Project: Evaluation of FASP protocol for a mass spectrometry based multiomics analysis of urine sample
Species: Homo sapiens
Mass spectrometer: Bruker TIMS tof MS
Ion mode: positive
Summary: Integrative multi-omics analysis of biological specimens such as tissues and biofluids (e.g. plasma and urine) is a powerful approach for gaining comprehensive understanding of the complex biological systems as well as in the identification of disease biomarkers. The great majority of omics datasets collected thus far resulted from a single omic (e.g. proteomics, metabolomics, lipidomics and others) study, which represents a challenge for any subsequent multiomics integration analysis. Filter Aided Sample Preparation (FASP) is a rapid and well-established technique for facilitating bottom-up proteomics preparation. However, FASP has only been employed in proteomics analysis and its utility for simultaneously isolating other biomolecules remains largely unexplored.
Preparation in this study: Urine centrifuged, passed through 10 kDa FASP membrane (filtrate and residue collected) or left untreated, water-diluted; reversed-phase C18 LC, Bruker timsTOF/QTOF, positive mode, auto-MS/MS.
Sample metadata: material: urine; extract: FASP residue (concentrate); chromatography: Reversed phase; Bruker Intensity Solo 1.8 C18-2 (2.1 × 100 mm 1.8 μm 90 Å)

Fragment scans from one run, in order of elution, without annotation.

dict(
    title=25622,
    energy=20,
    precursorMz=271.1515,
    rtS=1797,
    masses=np.array([157.1077, 132.8958, 107.0841, 95.0844, 83.0096, 213.9496, 107.9051, 101.0573]),
    heights=np.array([100.0, 89.4, 66.0, 61.7, 55.3, 40.4, 21.3, 19.2])
)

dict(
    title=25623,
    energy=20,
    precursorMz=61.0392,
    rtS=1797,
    masses=np.array([44.0135]),
    heights=np.array([100.0])
)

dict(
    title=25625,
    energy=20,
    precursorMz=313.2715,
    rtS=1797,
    masses=np.array([117.0924, 69.0716, 57.0310]),
    heights=np.array([100.0, 92.0, 82.0])
)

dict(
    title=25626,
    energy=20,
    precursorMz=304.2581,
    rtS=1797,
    masses=np.array([43.0209, 116.0523, 167.9836, 70.8835, 274.1552]),
    heights=np.array([100.0, 58.0, 50.0, 18.0, 18.0])
)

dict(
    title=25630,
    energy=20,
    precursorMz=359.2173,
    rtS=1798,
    masses=np.array([359.2171, 196.8824, 138.8327, 152.8441, 172.0528, 308.6876, 321.8084]),
    heights=np.array([100.0, 51.4, 12.5, 12.5, 12.5, 12.5, 12.5])
)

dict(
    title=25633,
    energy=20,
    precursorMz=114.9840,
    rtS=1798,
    masses=np.array([56.9423, 41.0391, 41.9807, 89.0377]),
    heights=np.array([100.0, 55.5, 8.9, 8.9])
)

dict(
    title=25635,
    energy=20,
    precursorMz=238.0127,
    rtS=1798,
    masses=np.array([45.0337, 46.0397, 135.9529, 44.9904, 179.0182, 124.9882, 172.8433]),
    heights=np.array([100.0, 19.6, 17.1, 15.3, 10.5, 3.3, 3.3])
)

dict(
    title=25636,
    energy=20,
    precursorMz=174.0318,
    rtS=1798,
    masses=np.array([63.0016, 44.0245, 56.8210, 73.0824]),
    heights=np.array([100.0, 82.4, 13.2, 13.2])
)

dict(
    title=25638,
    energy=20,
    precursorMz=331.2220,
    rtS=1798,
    masses=np.array([57.0700, 132.9024, 133.9135, 180.9833, 55.9337, 130.9781, 210.9689, 147.9810, 168.9233, 272.9642]),
    heights=np.array([100.0, 90.9, 89.1, 89.1, 85.5, 83.6, 83.6, 74.5, 74.5, 72.7])
)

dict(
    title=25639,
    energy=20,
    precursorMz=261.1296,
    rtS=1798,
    masses=np.array([146.9748, 72.9348, 122.9512, 135.9426]),
    heights=np.array([100.0, 77.1, 56.2, 47.9])
)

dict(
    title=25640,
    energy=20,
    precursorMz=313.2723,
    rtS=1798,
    masses=np.array([57.0688, 151.9200, 45.0341, 114.9473, 150.9108, 134.9377, 111.0797, 177.8884, 248.0576]),
    heights=np.array([100.0, 33.9, 31.3, 30.5, 30.5, 23.7, 22.0, 7.6, 7.6])
)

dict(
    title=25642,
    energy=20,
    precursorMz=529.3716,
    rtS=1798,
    masses=np.array([45.0334, 43.0548, 227.1283, 143.1211, 399.3159, 422.4369]),
    heights=np.array([100.0, 94.6, 48.2, 16.1, 16.1, 16.1])
)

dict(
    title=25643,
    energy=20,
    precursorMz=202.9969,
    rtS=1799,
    masses=np.array([53.0380, 56.9444, 66.9963, 151.1273, 183.8960]),
    heights=np.array([100.0, 58.2, 16.4, 16.4, 16.4])
)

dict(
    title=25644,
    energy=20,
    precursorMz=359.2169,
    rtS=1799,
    masses=np.array([281.1716, 47.0111, 168.9069, 191.9450, 332.1247]),
    heights=np.array([100.0, 21.9, 21.9, 21.9, 21.9])
)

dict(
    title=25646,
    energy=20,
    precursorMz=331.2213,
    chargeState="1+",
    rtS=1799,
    masses=np.array([331.2204, 69.0691, 228.9793, 161.0962, 102.9463, 223.9510, 41.0528, 136.0594, 130.9792, 199.7998]),
    heights=np.array([100.0, 64.7, 63.5, 43.5, 41.2, 40.0, 38.8, 29.4, 25.9, 11.8])
)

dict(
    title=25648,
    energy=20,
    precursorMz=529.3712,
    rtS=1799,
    masses=np.array([45.0378, 73.0274, 121.1004, 385.8948, 529.3679, 379.7769, 133.0906, 215.1741, 219.8098, 477.1522]),
    heights=np.array([100.0, 88.9, 80.0, 55.6, 51.1, 48.9, 35.5, 20.0, 20.0, 20.0])
)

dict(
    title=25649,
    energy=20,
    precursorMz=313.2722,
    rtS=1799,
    masses=np.array([56.0747, 275.8963]),
    heights=np.array([100.0, 100.0])
)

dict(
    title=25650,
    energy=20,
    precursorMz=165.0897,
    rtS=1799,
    masses=np.array([51.7728, 58.9470, 68.7221, 104.9750, 141.3217]),
    heights=np.array([100.0, 100.0, 100.0, 100.0, 100.0])
)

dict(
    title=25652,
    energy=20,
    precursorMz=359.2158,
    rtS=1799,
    masses=np.array([61.0398, 145.0475, 164.9833, 261.2010, 125.0041, 248.7834, 253.0357]),
    heights=np.array([100.0, 68.8, 66.7, 43.8, 18.8, 18.8, 18.8])
)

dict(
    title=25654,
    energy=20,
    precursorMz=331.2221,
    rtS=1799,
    masses=np.array([331.2238, 58.0367, 43.0550, 55.0550, 57.0703, 210.0021, 198.9960, 80.9475, 313.2659, 132.9044]),
    heights=np.array([100.0, 81.2, 76.6, 68.8, 68.8, 64.1, 60.9, 59.4, 59.4, 56.2])
)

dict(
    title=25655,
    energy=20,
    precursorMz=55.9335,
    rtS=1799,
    masses=np.array([55.9342, 47.6947]),
    heights=np.array([100.0, 18.0])
)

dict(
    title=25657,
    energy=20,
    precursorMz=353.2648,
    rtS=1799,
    masses=np.array([45.0334, 144.8960, 227.1243, 219.9640, 163.0255, 185.1984]),
    heights=np.array([100.0, 52.9, 41.2, 30.2, 21.0, 7.6])
)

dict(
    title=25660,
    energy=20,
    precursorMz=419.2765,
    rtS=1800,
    masses=np.array([419.2752, 43.0528, 334.1236, 153.0501, 214.0918]),
    heights=np.array([100.0, 55.8, 20.9, 10.5, 10.5])
)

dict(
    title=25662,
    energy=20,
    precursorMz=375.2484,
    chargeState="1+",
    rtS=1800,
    masses=np.array([375.2482, 257.9091, 57.0702, 85.0147, 89.9207, 118.9790, 151.1563, 331.2087]),
    heights=np.array([100.0, 13.7, 12.6, 3.3, 3.3, 3.3, 3.3, 3.3])
)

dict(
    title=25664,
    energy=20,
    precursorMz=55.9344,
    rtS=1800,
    masses=np.array([55.9342, 48.0514]),
    heights=np.array([100.0, 10.5])
)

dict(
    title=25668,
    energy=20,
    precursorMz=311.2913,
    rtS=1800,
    masses=np.array([45.0331, 181.9345, 43.0550, 85.0468, 258.0960, 303.2989]),
    heights=np.array([100.0, 100.0, 74.5, 61.7, 19.2, 19.2])
)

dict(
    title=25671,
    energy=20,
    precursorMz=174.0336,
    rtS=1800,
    masses=np.array([126.9673, 56.0252, 56.3256, 153.6379]),
    heights=np.array([100.0, 32.2, 32.2, 32.2])
)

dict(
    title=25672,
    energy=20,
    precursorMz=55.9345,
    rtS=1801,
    masses=np.array([55.9361, 41.2043]),
    heights=np.array([100.0, 26.5])
)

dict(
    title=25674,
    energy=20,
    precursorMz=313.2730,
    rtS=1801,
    masses=np.array([45.0333, 194.9811, 43.0540, 297.8871]),
    heights=np.array([100.0, 93.5, 87.0, 19.6])
)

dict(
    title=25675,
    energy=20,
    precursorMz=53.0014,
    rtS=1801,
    masses=np.array([53.0036, 44.5191]),
    heights=np.array([100.0, 17.3])
)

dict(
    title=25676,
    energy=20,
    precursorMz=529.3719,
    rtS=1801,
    masses=np.array([451.7793, 119.0822, 264.2862, 286.8316, 296.9276]),
    heights=np.array([100.0, 97.3, 24.3, 24.3, 24.3])
)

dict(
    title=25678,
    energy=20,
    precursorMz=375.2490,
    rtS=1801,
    masses=np.array([375.2469, 248.9473, 55.9899, 197.0125, 247.2093, 368.1880]),
    heights=np.array([100.0, 21.1, 5.6, 5.6, 5.6, 5.6])
)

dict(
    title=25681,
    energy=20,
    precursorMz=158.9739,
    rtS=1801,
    masses=np.array([59.0486, 56.9417, 47.4259, 82.2180, 117.4665, 150.2629]),
    heights=np.array([100.0, 57.1, 18.4, 18.4, 18.4, 18.4])
)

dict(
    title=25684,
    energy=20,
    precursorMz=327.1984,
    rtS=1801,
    masses=np.array([168.9190, 208.9537, 45.0339, 148.9881, 281.1928, 55.9347, 183.9092, 98.9806]),
    heights=np.array([100.0, 100.0, 98.1, 84.6, 71.1, 65.4, 65.4, 51.9])
)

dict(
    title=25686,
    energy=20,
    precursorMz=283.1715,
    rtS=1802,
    masses=np.array([45.0330, 43.0543, 57.0693, 89.0600, 111.1160, 213.0954, 88.9506, 131.9695, 181.0089, 72.0432]),
    heights=np.array([100.0, 60.9, 35.5, 32.5, 27.4, 25.4, 23.9, 18.3, 18.3, 17.3])
)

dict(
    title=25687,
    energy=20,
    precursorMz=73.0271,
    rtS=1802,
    masses=np.array([60.6265]),
    heights=np.array([100.0])
)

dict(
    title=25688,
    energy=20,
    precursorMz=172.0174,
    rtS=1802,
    masses=np.array([53.0371, 53.5704, 77.4909, 97.8348]),
    heights=np.array([100.0, 20.0, 20.0, 20.0])
)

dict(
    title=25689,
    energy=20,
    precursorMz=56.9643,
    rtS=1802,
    masses=np.array([45.8460]),
    heights=np.array([100.0])
)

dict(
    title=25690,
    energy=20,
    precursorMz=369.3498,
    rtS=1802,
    masses=np.array([45.0325, 57.0722, 145.8985, 369.3495, 323.8083, 237.9514, 43.0556, 358.6660]),
    heights=np.array([100.0, 90.5, 71.4, 50.8, 49.2, 41.3, 25.4, 14.3])
)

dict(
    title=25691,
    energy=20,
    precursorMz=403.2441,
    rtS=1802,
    masses=np.array([356.8853, 403.2416, 256.8575, 75.0436, 113.8963, 214.2505]),
    heights=np.array([100.0, 62.9, 59.3, 16.7, 16.7, 16.7])
)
